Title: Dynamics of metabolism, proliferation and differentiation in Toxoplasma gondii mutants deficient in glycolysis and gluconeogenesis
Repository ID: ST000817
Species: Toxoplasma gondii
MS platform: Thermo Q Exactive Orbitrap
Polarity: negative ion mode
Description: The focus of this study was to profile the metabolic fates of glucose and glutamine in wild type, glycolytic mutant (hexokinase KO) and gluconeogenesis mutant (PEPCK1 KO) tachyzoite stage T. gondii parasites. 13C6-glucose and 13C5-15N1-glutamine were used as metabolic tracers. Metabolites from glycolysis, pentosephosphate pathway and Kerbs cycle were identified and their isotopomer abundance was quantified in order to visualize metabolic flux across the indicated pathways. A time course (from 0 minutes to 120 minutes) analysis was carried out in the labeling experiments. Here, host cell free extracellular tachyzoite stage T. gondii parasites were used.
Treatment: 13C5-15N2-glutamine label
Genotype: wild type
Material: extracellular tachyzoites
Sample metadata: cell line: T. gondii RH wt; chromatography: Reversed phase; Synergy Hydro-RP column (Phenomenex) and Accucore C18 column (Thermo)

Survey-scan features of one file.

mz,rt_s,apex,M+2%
197.118,1033,4.2e4,-
263.165,1033,3.5e4,-
544.967,1033,8.4e4,-
262.976,1033,6.2e4,-
353.249,1033,6.0e4,-
295.095,1033,4.9e4,-
241.144,1033,4.4e4,-
167.070,1033,3.8e4,-
485.352,1033,3.7e4,-
512.336,1033,3.4e4,-
135.970,1034,3.1e5,-
137.023,1034,1.6e5,-
211.097,1034,4.3e4,-
209.955,1034,3.7e4,-
134.048,1034,3.6e4,-
533.199,1034,8.2e4,-
227.092,1034,4.7e4,-
731.480,1034,4.6e4,-
168.029,1034,3.5e4,-
252.852,1034,3.7e4,-
134.046,1035,1.1e5,-
383.354,1035,5.3e4,-
333.221,1035,3.9e4,-
388.253,1035,2.7e5,-
445.255,1035,1.6e5,-
256.084,1035,6.2e4,-
183.102,1035,4.0e4,-
298.006,1035,3.7e4,-
953.539,1035,3.6e4,-
504.336,1035,3.6e4,-
432.183,1035,1.1e5,-
267.914,1035,4.4e4,-
137.035,1035,3.9e4,-
107.024,1035,3.7e4,-
355.959,1036,3.6e4,-
225.113,1036,4.0e4,-
644.307,1036,3.7e4,-
225.061,1036,3.5e4,-
166.050,1036,3.4e4,-
288.102,1036,3.7e4,-
299.096,1037,4.8e4,-
129.018,1037,8.3e4,-
215.092,1037,4.1e4,-
142.948,1037,3.9e4,-
569.329,1037,3.8e4,-
127.003,1037,3.5e4,-
173.895,1038,3.7e4,-
494.242,1038,3.4e4,-
291.200,1038,6.3e4,-
792.976,1038,6.1e4,-
726.964,1038,5.1e4,-
300.263,1038,3.9e4,-
199.929,1038,3.6e4,-
351.158,1038,3.6e4,-
311.109,1038,3.5e4,-
162.981,1039,5.1e4,-
592.283,1039,5.1e4,-
316.739,1039,4.5e4,-
393.261,1039,4.0e4,-
253.144,1039,3.9e4,-
160.051,1039,7.4e4,-
232.931,1039,4.3e4,-
156.920,1039,3.6e4,-
325.217,1039,3.5e5,-
723.499,1039,4.2e4,-
498.180,1039,4.3e4,-
193.035,1039,4.0e4,-
526.333,1039,3.9e4,-
673.483,1039,3.7e4,-
119.975,1040,4.8e4,-
719.150,1040,3.9e4,-
123.008,1040,5.1e4,-
166.050,1040,4.8e4,-
163.039,1040,3.9e4,-
139.006,1040,3.4e5,-
135.970,1040,3.1e5,-
470.278,1040,1.0e5,-
730.180,1040,7.0e4,-
121.003,1040,5.6e4,-
328.981,1040,4.0e4,-
490.147,1040,3.6e4,-
118.004,1040,1.9e5,-
221.903,1040,6.1e4,-
215.009,1040,4.2e4,-
257.212,1041,5.9e4,-
180.989,1041,3.9e4,-
298.888,1041,3.7e4,-
966.002,1041,3.4e4,-
270.798,1041,4.5e4,-
117.924,1041,4.3e4,-
377.201,1041,4.0e4,-
379.158,1041,3.5e4,-
129.018,1041,7.1e4,-
168.989,1041,6.0e4,-
193.086,1041,4.2e4,-
134.048,1041,4.1e4,-
228.903,1041,3.7e4,-
153.018,1042,4.8e4,-
313.079,1042,6.7e4,-
173.895,1042,4.0e4,-
702.562,1042,3.7e4,-
123.011,1042,3.5e4,-
594.964,1043,8.6e4,-
655.160,1043,4.8e4,-
279.233,1043,3.9e4,-
179.071,1043,3.8e4,-
729.180,1043,9.1e4,-
159.075,1043,8.5e4,-
384.147,1043,3.5e4,-
349.206,1043,1.0e5,-
144.991,1043,3.6e4,-
199.061,1043,3.5e4,-
795.955,1043,1.7e5,-
315.254,1043,5.4e4,-
384.276,1044,5.2e4,-
129.018,1044,8.9e4,-
165.040,1044,7.3e4,-
314.047,1044,3.9e4,-
111.019,1044,3.5e4,-
455.295,1044,5.7e4,-
239.060,1044,4.7e4,-
368.268,1044,4.4e4,-
134.048,1044,3.5e4,-
317.841,1045,3.4e4,-
137.891,1045,8.0e4,-
119.035,1045,3.4e4,-
494.296,1045,6.5e4,-
267.914,1045,4.3e4,-
730.955,1045,3.6e4,-
258.995,1045,3.6e4,-
367.265,1046,1.3e5,-
943.509,1046,5.1e4,-
337.206,1046,1.3e5,-
706.531,1046,5.9e4,-
618.525,1046,4.3e4,-
568.354,1046,4.3e4,-
451.131,1046,3.6e4,-
706.958,1046,4.9e4,-
383.354,1046,4.7e4,-
255.233,1046,4.5e4,-
229.181,1046,4.5e4,-
325.873,1046,3.8e4,-
446.259,1047,5.3e4,-
335.236,1047,4.7e4,-
278.829,1047,4.2e4,-
145.991,1047,3.9e4,-
147.029,1047,4.2e4,-
353.216,1047,3.9e4,-
167.071,1047,3.5e4,-
166.050,1047,3.4e4,-
115.003,1047,4.1e4,-
117.928,1048,3.4e5,-
129.018,1048,9.6e4,-
300.263,1048,5.7e4,-
253.145,1048,3.5e4,-
118.899,1048,9.1e4,-
173.895,1048,5.7e4,-
144.991,1048,3.9e4,-
678.979,1049,4.1e4,-
155.034,1049,3.5e4,-
581.436,1049,3.5e4,-
299.259,1049,2.8e5,-
591.281,1049,9.9e4,-
257.176,1049,6.9e4,-
593.278,1049,5.5e4,-
337.142,1049,5.1e4,-
473.307,1049,5.1e4,-
261.770,1049,4.5e4,-
209.955,1049,4.4e4,-
751.540,1049,4.3e4,-
133.013,1049,4.0e4,-
278.830,1049,3.8e4,-
394.976,1049,3.7e4,-
121.943,1049,3.6e4,-
658.266,1049,3.6e4,-
133.923,1049,3.5e4,-
227.129,1049,4.7e4,-
152.886,1049,4.2e4,-
270.943,1050,9.2e4,-
129.018,1050,7.7e4,-
169.025,1051,2.0e5,-
605.359,1051,6.8e4,-
141.091,1051,5.2e4,-
615.525,1052,2.6e5,-
135.894,1052,2.2e5,-
577.361,1052,1.9e5,-
640.321,1052,1.8e5,-
682.592,1052,1.3e5,-
132.899,1052,1.1e5,-
165.018,1052,8.2e4,-
469.139,1052,6.4e4,-
751.487,1052,6.0e4,-
686.570,1052,5.6e4,-
172.087,1052,4.2e4,-
673.483,1052,4.0e4,-
561.405,1052,3.8e4,-
146.965,1052,3.7e4,-
659.551,1052,3.9e5,-
774.945,1052,6.0e4,-
407.282,1052,5.9e4,-
